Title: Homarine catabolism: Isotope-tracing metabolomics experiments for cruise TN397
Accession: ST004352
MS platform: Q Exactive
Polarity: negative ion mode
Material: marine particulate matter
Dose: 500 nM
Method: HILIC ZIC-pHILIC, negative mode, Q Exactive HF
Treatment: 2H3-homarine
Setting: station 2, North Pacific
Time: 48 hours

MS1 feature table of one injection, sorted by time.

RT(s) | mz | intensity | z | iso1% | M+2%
356 | 61.115 | 2.4e5 | - | - | -
356 | 135.055 | 1.3e5 | - | - | -
356 | 93.028 | 6.5e4 | - | - | -
356 | 93.019 | 6.2e4 | - | - | -
356 | 139.061 | 5.5e4 | - | - | -
359 | 61.017 | 4.8e5 | - | - | -
359 | 237.124 | 3.8e5 | - | - | -
360 | 239.140 | 7.7e4 | - | - | -
360 | 124.059 | 5.3e4 | - | - | -
360 | 122.035 | 5.9e5 | - | - | -
360 | 160.062 | 1.6e5 | - | - | -
360 | 120.019 | 1.5e5 | - | - | -
360 | 80.024 | 1.3e5 | - | - | -
360 | 72.992 | 1.0e5 | - | - | -
360 | 150.030 | 8.7e4 | - | - | -
360 | 126.030 | 8.4e4 | - | - | -
360 | 187.073 | 7.3e4 | - | - | -
360 | 249.178 | 5.5e4 | - | - | -
360 | 164.065 | 5.1e4 | - | - | -
361 | 152.038 | 3.5e5 | - | - | -
361 | 78.985 | 7.8e4 | - | - | -
361 | 237.089 | 6.1e4 | - | - | -
361 | 165.019 | 5.7e4 | - | - | -
364 | 76.987 | 3.8e5 | - | - | -
364 | 99.019 | 3.2e5 | - | - | -
364 | 94.040 | 1.6e5 | - | - | -
364 | 187.062 | 1.2e5 | - | - | -
364 | 117.020 | 1.2e5 | - | - | -
364 | 214.039 | 9.3e4 | - | - | -
364 | 141.030 | 6.8e4 | - | - | -
364 | 78.918 | 6.0e4 | - | - | -
365 | 97.040 | 5.9e5 | - | - | -
365 | 65.997 | 4.8e5 | - | - | -
365 | 138.066 | 4.7e5 | - | - | -
365 | 108.056 | 4.3e5 | - | - | -
365 | 175.062 | 3.6e5 | - | - | -
365 | 69.008 | 3.3e5 | - | - | -
365 | 121.040 | 3.2e5 | - | - | -
365 | 98.024 | 3.1e5 | - | - | -
365 | 84.019 | 2.7e5 | - | - | -
365 | 98.035 | 2.3e5 | - | - | -
365 | 112.051 | 2.2e5 | - | - | -
365 | 113.035 | 2.1e5 | - | - | -
365 | 161.046 | 1.8e5 | - | - | -
365 | 140.046 | 1.6e5 | - | - | -
365 | 137.046 | 1.6e5 | - | - | -
365 | 165.077 | 1.5e5 | - | - | -
365 | 127.050 | 1.4e5 | - | - | -
365 | 85.040 | 1.4e5 | - | - | -
365 | 123.019 | 1.4e5 | - | - | -
365 | 100.039 | 1.4e5 | - | - | -
365 | 138.030 | 1.3e5 | - | - | -
365 | 114.935 | 1.2e5 | - | - | -
365 | 164.046 | 1.1e5 | - | - | -
365 | 164.057 | 1.1e5 | - | - | -
365 | 149.082 | 1.1e5 | - | - | -
365 | 146.046 | 1.1e5 | - | - | -
365 | 112.039 | 1.0e5 | - | - | -
365 | 193.073 | 1.0e5 | - | - | -
365 | 101.035 | 1.0e5 | - | - | -
365 | 191.093 | 9.1e4 | - | - | -
365 | 191.057 | 8.3e4 | - | - | -
365 | 93.020 | 8.3e4 | - | - | -
365 | 179.057 | 8.0e4 | - | - | -
365 | 151.051 | 6.7e4 | - | - | -
365 | 178.062 | 6.0e4 | - | - | -
366 | 93.972 | 1.3e5 | - | - | -
367 | 214.081 | 9.5e4 | - | - | -
369 | 61.017 | 5.9e5 | - | - | -
369 | 89.013 | 2.5e5 | - | - | -
369 | 144.056 | 2.3e5 | - | - | -
369 | 92.049 | 1.6e5 | - | - | -
369 | 133.059 | 1.6e5 | - | - | -
369 | 210.078 | 1.1e5 | - | - | -
369 | 196.062 | 1.0e5 | - | - | -
369 | 121.059 | 9.6e4 | - | - | -
369 | 189.088 | 8.6e4 | - | - | -
369 | 248.766 | 7.8e4 | - | - | -
369 | 115.029 | 7.4e4 | - | - | -
369 | 211.912 | 6.2e4 | - | - | -
369 | 201.089 | 5.9e4 | - | - | -
370 | 336.328 | 7.3e4 | - | - | -
370 | 203.093 | 6.7e4 | - | - | -
370 | 137.045 | 7.8e4 | - | - | -
370 | 100.003 | 6.0e4 | - | - | -
372 | 76.987 | 3.0e5 | - | - | -
372 | 122.975 | 1.7e5 | - | - | -
372 | 115.050 | 6.2e4 | - | - | -
373 | 311.169 | 6.8e4 | - | - | -
373 | 199.170 | 6.7e4 | - | - | -
374 | 125.990 | 3.4e5 | - | - | -
374 | 250.990 | 1.5e5 | - | - | -
374 | 95.068 | 1.0e5 | - | - | -
374 | 77.968 | 7.7e4 | - | - | -
375 | 106.980 | 5.5e5 | - | - | -
375 | 61.036 | 1.3e5 | - | - | -
375 | 61.037 | 8.5e4 | - | - | -
375 | 157.012 | 5.9e4 | - | - | -
375 | 146.972 | 5.7e4 | - | - | -
376 | 122.035 | 4.1e5 | - | - | -
376 | 85.040 | 1.1e5 | - | - | -
376 | 68.024 | 8.3e4 | - | - | -
377 | 125.063 | 1.1e5 | - | - | -
377 | 73.016 | 9.9e4 | - | - | -
377 | 125.071 | 8.3e4 | - | - | -
377 | 201.059 | 6.6e4 | - | - | -
377 | 238.127 | 5.8e4 | - | - | -
378 | 136.039 | 5.3e5 | 1 | 17 | -
378 | 251.079 | 1.8e5 | - | - | -
378 | 203.093 | 6.1e4 | - | - | -
378 | 109.941 | 5.6e4 | - | - | -
379 | 172.007 | 3.3e5 | - | - | -
379 | 112.051 | 1.0e5 | - | - | -
379 | 152.046 | 9.2e4 | - | - | -
379 | 213.089 | 8.8e4 | - | - | -
379 | 61.043 | 7.5e4 | - | - | -
379 | 129.040 | 7.3e4 | - | - | -
379 | 146.046 | 7.2e4 | - | - | -
379 | 117.055 | 5.2e4 | - | - | -
380 | 140.062 | 1.8e5 | - | - | -
380 | 116.933 | 5.1e4 | - | - | -
380 | 61.017 | 5.4e5 | - | - | -
380 | 96.008 | 9.4e4 | - | - | -
380 | 99.055 | 6.4e4 | - | - | -
380 | 137.071 | 5.9e4 | - | - | -
381 | 122.035 | 4.7e5 | - | - | -
381 | 76.987 | 4.3e5 | - | - | -
381 | 84.027 | 1.0e5 | - | - | -
381 | 142.040 | 7.5e4 | - | - | -
381 | 126.030 | 7.1e4 | - | - | -
382 | 95.024 | 4.0e5 | - | - | -
382 | 293.176 | 8.4e4 | - | - | -
382 | 227.105 | 5.8e4 | - | - | -
382 | 221.155 | 5.6e4 | - | - | -
383 | 61.002 | 2.7e5 | - | - | -
383 | 68.024 | 8.0e4 | - | - | -
383 | 158.072 | 7.5e4 | - | - | -
383 | 150.016 | 6.6e4 | - | - | -
383 | 204.089 | 5.6e4 | - | - | -
384 | 87.044 | 5.7e5 | - | - | -
384 | 96.044 | 5.7e4 | - | - | -
386 | 372.105 | 8.9e4 | - | - | -
387 | 159.029 | 1.1e5 | - | - | -
387 | 115.003 | 5.9e4 | - | - | -
390 | 61.027 | 1.2e5 | - | - | -
390 | 135.970 | 8.5e4 | - | - | -
390 | 82.960 | 7.5e4 | - | - | -
391 | 61.017 | 5.5e5 | - | - | -
391 | 61.998 | 1.6e5 | - | - | -
391 | 103.039 | 1.5e5 | - | - | -
391 | 115.029 | 8.2e4 | - | - | -
392 | 157.051 | 5.6e5 | - | - | -
392 | 149.046 | 3.5e5 | - | - | -
392 | 135.067 | 3.1e5 | - | - | -
392 | 108.019 | 2.6e5 | - | - | -
392 | 173.046 | 1.9e5 | - | - | -
392 | 135.055 | 1.7e5 | - | - | -
392 | 160.062 | 1.6e5 | - | - | -
392 | 165.077 | 1.6e5 | - | - | -
392 | 146.035 | 1.6e5 | - | - | -
392 | 112.039 | 1.3e5 | - | - | -
392 | 164.046 | 1.2e5 | - | - | -
392 | 156.056 | 1.1e5 | - | - | -
392 | 164.082 | 1.1e5 | - | - | -
392 | 191.093 | 1.0e5 | - | - | -
392 | 214.081 | 1.0e5 | - | - | -
392 | 110.024 | 1.0e5 | - | - | -
392 | 139.050 | 1.0e5 | - | - | -
392 | 210.078 | 1.0e5 | - | - | -
392 | 140.046 | 9.2e4 | - | - | -
392 | 174.067 | 8.5e4 | - | - | -
392 | 101.034 | 7.9e4 | - | - | -
392 | 117.045 | 7.8e4 | - | - | -
392 | 108.044 | 6.5e4 | - | - | -
392 | 146.055 | 6.3e4 | - | - | -
392 | 100.003 | 5.1e4 | - | - | -
394 | 306.058 | 7.2e4 | - | - | -
395 | 244.066 | 1.7e5 | - | - | -
395 | 96.984 | 1.3e5 | - | - | -
395 | 112.022 | 9.4e4 | - | - | -
396 | 171.138 | 5.9e4 | - | - | -
396 | 279.039 | 5.5e4 | - | - | -
396 | 61.010 | 5.0e4 | - | - | -
397 | 109.005 | 8.3e4 | - | - | -
399 | 293.176 | 7.1e4 | - | - | -
399 | 81.952 | 6.4e4 | - | - | -
399 | 129.055 | 5.9e4 | - | - | -
400 | 94.931 | 7.8e4 | - | - | -
400 | 61.969 | 7.0e4 | - | - | -
400 | 249.177 | 6.1e4 | - | - | -
400 | 212.235 | 6.0e4 | - | - | -
402 | 139.016 | 4.4e5 | - | - | -
402 | 173.046 | 8.1e4 | - | - | -
402 | 120.019 | 7.0e4 | - | - | -
402 | 77.968 | 6.1e4 | - | - | -
402 | 239.106 | 5.7e4 | - | - | -
403 | 157.012 | 6.0e4 | - | - | -
404 | 203.093 | 6.0e4 | - | - | -
404 | 93.000 | 5.6e4 | - | - | -
404 | 78.966 | 6.5e4 | - | - | -
405 | 66.009 | 4.4e5 | - | - | -
405 | 96.976 | 4.3e5 | - | - | -
405 | 160.062 | 1.6e5 | - | - | -
405 | 151.062 | 1.1e5 | - | - | -
405 | 140.046 | 1.0e5 | - | - | -
405 | 165.077 | 9.4e4 | - | - | -
405 | 170.996 | 7.5e4 | - | - | -
405 | 117.019 | 6.2e4 | - | - | -
405 | 94.004 | 6.1e4 | - | - | -
406 | 76.987 | 3.1e5 | - | - | -
406 | 85.040 | 5.9e4 | - | - | -
407 | 148.043 | 4.4e5 | - | - | -
407 | 152.046 | 8.4e4 | - | - | -
407 | 98.035 | 7.2e4 | - | - | -
407 | 104.024 | 6.9e4 | - | - | -
407 | 185.083 | 6.4e4 | - | - | -
407 | 239.113 | 5.0e4 | - | - | -
408 | 61.001 | 3.6e5 | - | - | -
408 | 148.062 | 7.7e4 | - | - | -
408 | 189.088 | 6.0e4 | - | - | -
409 | 61.004 | 8.6e4 | - | - | -
410 | 87.044 | 5.7e5 | - | - | -
410 | 61.027 | 1.1e5 | - | - | -
410 | 119.034 | 1.0e5 | - | - | -
411 | 137.043 | 4.6e5 | - | - | -
411 | 76.987 | 3.3e5 | - | - | -
411 | 336.080 | 1.5e5 | - | - | -
411 | 122.071 | 6.0e4 | - | - | -
412 | 126.995 | 2.5e5 | - | - | -
414 | 84.027 | 8.2e4 | - | - | -
414 | 123.019 | 5.1e4 | - | - | -
415 | 199.170 | 5.1e4 | - | - | -
415 | 136.037 | 3.1e5 | - | - | -
415 | 250.990 | 1.5e5 | - | - | -
416 | 61.001 | 5.9e5 | - | - | -
416 | 96.984 | 1.4e5 | - | - | -
416 | 214.081 | 1.1e5 | - | - | -
416 | 272.972 | 8.9e4 | - | - | -
416 | 125.063 | 8.7e4 | - | - | -
416 | 101.034 | 5.4e4 | - | - | -
417 | 124.917 | 1.2e5 | - | - | -
417 | 148.062 | 8.8e4 | - | - | -
417 | 238.128 | 6.2e4 | - | - | -
417 | 164.046 | 6.1e4 | - | - | -
418 | 248.766 | 7.1e4 | - | - | -
418 | 211.912 | 6.2e4 | - | - | -
418 | 146.972 | 6.1e4 | - | - | -
418 | 124.965 | 5.5e4 | - | - | -
418 | 249.177 | 5.0e4 | - | - | -
419 | 125.065 | 6.9e4 | - | - | -
420 | 146.045 | 9.0e4 | - | - | -
421 | 61.036 | 1.1e5 | - | - | -
421 | 239.140 | 5.0e4 | - | - | -
424 | 76.003 | 8.4e4 | - | - | -
425 | 298.957 | 1.2e5 | - | - | -
425 | 90.970 | 5.0e4 | - | - | -
425 | 61.027 | 9.2e4 | - | - | -
425 | 61.004 | 8.5e4 | - | - | -
425 | 165.019 | 7.6e4 | - | - | -
425 | 129.055 | 6.4e4 | - | - | -
425 | 61.010 | 5.5e4 | - | - | -
425 | 61.043 | 5.4e4 | - | - | -
425 | 199.170 | 5.3e4 | - | - | -
425 | 226.932 | 5.1e4 | - | - | -
426 | 96.008 | 9.0e4 | - | - | -
429 | 91.021 | 3.4e5 | - | - | -
430 | 162.041 | 2.4e5 | - | - | -
430 | 172.957 | 1.4e5 | - | - | -
430 | 82.960 | 5.6e4 | - | - | -
431 | 139.050 | 5.4e4 | - | - | -
431 | 133.040 | 5.2e4 | - | - | -
434 | 95.060 | 5.6e4 | - | - | -
435 | 124.051 | 3.3e5 | - | - | -
435 | 204.088 | 7.7e4 | - | - | -
435 | 200.094 | 7.6e4 | - | - | -
435 | 123.067 | 7.5e4 | - | - | -
435 | 187.062 | 7.1e4 | - | - | -
435 | 137.046 | 7.0e4 | - | - | -
435 | 101.035 | 6.7e4 | - | - | -
435 | 94.040 | 6.2e4 | - | - | -
435 | 188.093 | 5.8e4 | - | - | -
435 | 116.034 | 5.2e4 | - | - | -
435 | 249.178 | 5.5e4 | - | - | -
436 | 190.073 | 5.6e4 | - | - | -
437 | 184.062 | 5.2e4 | - | - | -
437 | 112.039 | 5.0e4 | - | - | -
438 | 226.083 | 1.9e5 | - | - | -
438 | 292.005 | 7.9e4 | - | - | -
439 | 61.017 | 4.8e5 | - | - | -
439 | 78.966 | 7.1e4 | - | - | -
439 | 248.766 | 5.8e4 | - | - | -
439 | 199.170 | 5.1e4 | - | - | -
440 | 110.035 | 3.8e5 | - | - | -
440 | 107.037 | 9.0e4 | - | - | -
440 | 92.032 | 7.2e4 | - | - | -
440 | 133.059 | 5.3e4 | - | - | -
443 | 61.027 | 1.2e5 | - | - | -
443 | 117.091 | 9.3e4 | - | - | -
444 | 61.010 | 6.9e4 | - | - | -
445 | 185.021 | 2.4e5 | - | - | -
445 | 138.022 | 1.1e5 | - | - | -
445 | 305.679 | 1.1e5 | - | - | -
445 | 87.019 | 7.3e4 | - | - | -
447 | 159.067 | 1.9e5 | - | - | -
448 | 152.001 | 1.0e5 | - | - | -
448 | 61.043 | 6.2e4 | - | - | -
449 | 233.913 | 4.8e5 | - | - | -
449 | 61.115 | 2.7e5 | - | - | -
449 | 167.057 | 1.8e5 | - | - | -
449 | 77.968 | 7.1e4 | - | - | -
450 | 203.082 | 2.5e5 | - | - | -
450 | 90.970 | 7.5e4 | - | - | -
450 | 182.049 | 7.1e4 | - | - | -
450 | 303.887 | 6.3e4 | - | - | -
450 | 124.070 | 6.0e4 | - | - | -
451 | 237.909 | 5.6e5 | - | - | -
451 | 80.929 | 1.1e5 | - | - | -
451 | 292.005 | 1.0e5 | - | - | -
451 | 82.960 | 7.1e4 | - | - | -
453 | 136.947 | 6.8e4 | - | - | -
453 | 100.003 | 5.8e4 | - | - | -
454 | 91.021 | 3.7e5 | - | - | -
454 | 61.027 | 1.2e5 | - | - | -
454 | 107.037 | 8.1e4 | - | - | -
455 | 305.680 | 1.1e5 | - | - | -
455 | 95.975 | 9.8e4 | - | - | -
455 | 135.970 | 9.0e4 | - | - | -
455 | 88.003 | 1.3e5 | - | - | -
455 | 72.008 | 9.3e4 | - | - | -
455 | 180.826 | 8.3e4 | - | - | -
456 | 180.842 | 2.2e5 | - | - | -
456 | 155.082 | 1.8e5 | - | - | -
456 | 175.072 | 6.0e4 | - | - | -
457 | 61.017 | 5.2e5 | - | - | -
457 | 182.824 | 1.4e5 | - | - | -
457 | 139.937 | 1.3e5 | - | - | -
457 | 160.842 | 1.1e5 | - | - | -
457 | 207.961 | 7.6e4 | - | - | -
457 | 173.093 | 6.7e4 | - | - | -
458 | 110.035 | 2.9e5 | - | - | -
458 | 80.902 | 1.1e5 | - | - | -
458 | 78.905 | 8.4e4 | - | - | -
459 | 93.033 | 3.3e5 | - | - | -
459 | 303.681 | 1.6e5 | - | - | -
459 | 301.683 | 1.4e5 | - | - | -
459 | 258.099 | 7.0e4 | - | - | -
460 | 87.019 | 8.4e4 | - | - | -
460 | 171.138 | 6.6e4 | - | - | -
461 | 80.902 | 1.0e5 | - | - | -
462 | 61.036 | 1.6e5 | - | - | -
462 | 80.929 | 1.1e5 | - | - | -
462 | 146.072 | 9.3e4 | - | - | -
462 | 77.968 | 7.6e4 | - | - | -
462 | 109.005 | 6.3e4 | - | - | -
463 | 61.037 | 1.2e5 | - | - | -
463 | 214.080 | 1.2e5 | - | - | -
463 | 78.931 | 9.4e4 | - | - | -
464 | 252.884 | 4.0e5 | - | - | -
464 | 254.882 | 3.9e5 | - | - | -
464 | 115.075 | 3.4e5 | - | - | -
464 | 178.844 | 2.4e5 | - | - | -
464 | 168.049 | 1.4e5 | - | - | -
464 | 290.007 | 1.1e5 | - | - | -
464 | 78.966 | 7.0e4 | - | - | -
464 | 218.896 | 5.4e4 | - | - | -
465 | 303.887 | 8.7e4 | - | - | -
465 | 176.904 | 6.6e4 | - | - | -
466 | 213.073 | 1.0e5 | - | - | -
466 | 80.955 | 7.8e4 | - | - | -
466 | 107.043 | 3.8e5 | - | - | -
466 | 105.045 | 3.7e5 | - | - | -
466 | 65.997 | 2.3e5 | - | - | -
466 | 186.078 | 1.6e5 | - | - | -
466 | 121.040 | 1.4e5 | - | - | -
466 | 134.071 | 1.0e5 | - | - | -
466 | 109.941 | 1.0e5 | - | - | -
466 | 116.024 | 1.0e5 | - | - | -
466 | 174.906 | 8.0e4 | - | - | -
466 | 127.050 | 6.8e4 | - | - | -
466 | 226.929 | 6.6e4 | - | - | -
466 | 96.008 | 6.2e4 | - | - | -
467 | 147.067 | 2.1e5 | - | - | -
467 | 175.062 | 1.2e5 | - | - | -
467 | 144.056 | 1.2e5 | - | - | -
467 | 89.013 | 1.1e5 | - | - | -
467 | 149.046 | 8.2e4 | - | - | -
467 | 160.051 | 6.2e4 | - | - | -
468 | 61.004 | 1.2e5 | - | - | -
468 | 61.027 | 1.1e5 | - | - | -
468 | 184.822 | 9.4e4 | - | - | -
468 | 136.948 | 8.1e4 | - | - | -
468 | 107.037 | 6.5e4 | - | - | -
469 | 61.036 | 1.2e5 | - | - | -
469 | 301.889 | 1.0e5 | - | - | -
469 | 135.067 | 7.0e4 | - | - | -
470 | 96.976 | 5.0e5 | - | - | -
470 | 139.016 | 2.3e5 | - | - | -
470 | 113.035 | 9.6e4 | - | - | -
470 | 228.971 | 8.5e4 | - | - | -
471 | 79.956 | 1.2e5 | - | - | -
